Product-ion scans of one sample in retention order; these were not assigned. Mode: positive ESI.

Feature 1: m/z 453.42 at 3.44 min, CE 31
209.18 (11), 210.25 (4), 226.20 (6), 336.29 (6), 435.37 (100), 436.36 (31)

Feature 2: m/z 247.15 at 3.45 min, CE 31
144.16 (100), 185.14 (3), 203.12 (18), 229.08 (10)

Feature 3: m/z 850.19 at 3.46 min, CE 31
624.33 (7), 631.91 (28), 660.26 (11), 664.72 (8), 674.17 (15), 723.30 (23), 724.15 (17), 742.59 (11), 743.24 (8), 745.96 (16), 746.74 (13), 752.05 (100), 753.02 (11), 759.50 (10), 769.71 (7), 775.41 (16), 776.04 (42), 779.15 (19), 780.05 (10), 783.38 (10), 784.35 (9), 784.97 (93), 785.72 (48), 786.67 (11), 805.86 (15), 809.53 (40), 815.09 (10), 828.36 (10), 829.27 (8), 831.61 (9), 832.30 (51), 833.82 (14), 834.61 (12), 837.17 (13), 837.79 (16), 838.64 (15)

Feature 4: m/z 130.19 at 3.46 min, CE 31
57.08 (38), 71.07 (100), 74.09 (2), 83.12 (2), 84.08 (12), 96.99 (2), 102.07 (7), 111.09 (4), 112.16 (8), 113.01 (9)

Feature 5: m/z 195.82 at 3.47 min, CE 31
150.17 (3), 151.08 (3), 154.12 (2), 163.34 (11), 163.99 (90), 167.20 (2), 177.29 (15), 178.12 (100)

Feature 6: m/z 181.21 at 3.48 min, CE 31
133.08 (50), 134.16 (100), 135.10 (44), 136.16 (6), 160.89 (2), 161.97 (3)

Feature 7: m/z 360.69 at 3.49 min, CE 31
133.31 (5), 150.04 (3), 165.22 (4), 181.18 (3), 218.31 (3), 219.20 (7), 226.22 (4), 241.10 (4), 264.07 (4), 276.60 (5), 285.15 (9), 294.34 (3), 298.20 (10), 300.33 (4), 301.17 (7), 312.28 (34), 313.28 (46), 314.28 (43), 315.17 (6), 316.14 (10), 317.15 (100), 318.19 (17), 319.19 (5), 324.28 (3), 327.39 (4), 328.17 (3), 329.14 (5), 331.34 (7), 332.22 (3), 333.48 (4), 341.17 (4), 342.26 (33), 343.26 (21), 346.29 (4), 351.87 (5), 360.30 (12)

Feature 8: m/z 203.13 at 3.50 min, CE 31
95.10 (2), 146.88 (3), 156.14 (10), 157.14 (3), 159.05 (100), 160.13 (6), 161.21 (2), 171.09 (4), 185.00 (15)

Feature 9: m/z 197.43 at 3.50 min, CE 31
124.00 (100), 136.24 (2), 164.12 (2), 165.05 (5), 166.09 (7), 168.18 (10), 179.10 (14), 180.08 (17), 181.15 (20)

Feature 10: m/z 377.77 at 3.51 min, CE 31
134.23 (23), 135.17 (40), 136.27 (16), 150.23 (11), 151.18 (18), 152.36 (12), 169.30 (15), 192.28 (11), 214.03 (12), 241.28 (14), 243.02 (56), 258.12 (27), 268.22 (45), 269.30 (37), 270.26 (20), 284.80 (11), 302.62 (17), 312.18 (16), 313.29 (23), 315.17 (25), 317.38 (12), 318.19 (21), 329.21 (13), 330.23 (31), 331.32 (32), 332.42 (32), 333.22 (100), 334.15 (45), 346.42 (23), 347.41 (11), 349.24 (18), 350.21 (15), 359.14 (68), 360.15 (61), 361.18 (49), 369.84 (22)

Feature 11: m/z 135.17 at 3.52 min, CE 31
88.27 (2), 89.11 (100), 107.19 (5), 135.11 (14)

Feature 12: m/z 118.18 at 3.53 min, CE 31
72.11 (100)

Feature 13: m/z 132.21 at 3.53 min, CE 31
86.11 (100)

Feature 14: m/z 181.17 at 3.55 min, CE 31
133.08 (59), 134.13 (100), 135.09 (22), 149.00 (13), 161.01 (2), 162.04 (3), 163.14 (3)

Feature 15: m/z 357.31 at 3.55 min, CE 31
340.13 (84), 340.90 (6), 348.64 (100)

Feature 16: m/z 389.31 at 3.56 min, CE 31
312.25 (10), 313.22 (100), 314.22 (20), 324.18 (6), 325.22 (46), 326.23 (14), 342.11 (4), 343.22 (17), 344.21 (5), 370.41 (12), 371.24 (74), 372.24 (22)

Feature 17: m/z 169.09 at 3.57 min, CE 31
107.16 (2), 123.14 (4), 136.95 (7), 141.15 (8), 150.10 (80), 151.11 (100)

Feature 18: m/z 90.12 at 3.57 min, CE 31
57.17 (3), 59.26 (4), 61.37 (32), 62.19 (42), 72.01 (100), 73.10 (3)

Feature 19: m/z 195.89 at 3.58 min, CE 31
151.05 (2), 163.90 (100), 177.12 (6), 178.05 (7), 179.03 (3)

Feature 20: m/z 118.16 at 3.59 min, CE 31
72.12 (100)

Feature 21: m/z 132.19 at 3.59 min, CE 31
86.13 (100)

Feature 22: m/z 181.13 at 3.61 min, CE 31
132.31 (4), 133.15 (61), 134.16 (100), 135.12 (21), 149.05 (17), 161.02 (2), 162.01 (3), 163.09 (5)

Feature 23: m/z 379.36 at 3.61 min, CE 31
362.23 (67), 370.66 (100)

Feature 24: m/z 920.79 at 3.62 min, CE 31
411.05 (2), 500.29 (9), 785.66 (24), 817.17 (3), 817.78 (3), 823.41 (50), 826.96 (3), 841.10 (2), 847.02 (5), 852.41 (2), 853.19 (100), 854.84 (3), 881.45 (3), 882.21 (2), 890.66 (10), 891.32 (22), 892.22 (2), 904.53 (2)

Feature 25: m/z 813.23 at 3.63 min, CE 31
749.07 (6), 752.66 (6), 754.24 (8), 757.29 (8), 758.09 (6), 768.67 (5), 771.87 (5), 773.85 (9), 775.28 (17), 776.74 (15), 778.03 (25), 778.99 (7), 779.83 (7), 780.71 (21), 781.46 (9), 782.92 (9), 783.81 (24), 784.89 (11), 786.05 (7), 786.85 (30), 787.59 (10), 788.92 (13), 790.13 (48), 791.03 (18), 792.12 (19), 793.65 (9), 795.01 (9), 795.83 (19), 797.30 (39), 798.69 (46), 799.41 (24), 800.40 (58), 801.50 (18), 802.35 (100), 802.97 (51), 804.17 (9)

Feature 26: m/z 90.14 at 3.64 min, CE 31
57.21 (5), 60.41 (5), 61.32 (37), 62.02 (40), 72.06 (100), 72.90 (6)

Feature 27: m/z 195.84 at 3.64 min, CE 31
163.93 (100), 177.09 (5), 178.09 (6)

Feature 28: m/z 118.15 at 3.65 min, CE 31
72.13 (100)

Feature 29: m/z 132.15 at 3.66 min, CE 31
86.11 (100)

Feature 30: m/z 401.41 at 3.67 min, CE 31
251.64 (5), 295.51 (4), 384.29 (76), 392.65 (100)

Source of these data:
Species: Rattus norvegicus
Acquired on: Thermo Q Exactive Orbitrap
Method: positive mode, reversed phase C18-PFP
Material: brain tissue
Sample: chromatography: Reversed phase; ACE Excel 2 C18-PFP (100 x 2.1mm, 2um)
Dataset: Cocaine administration and withdrawal
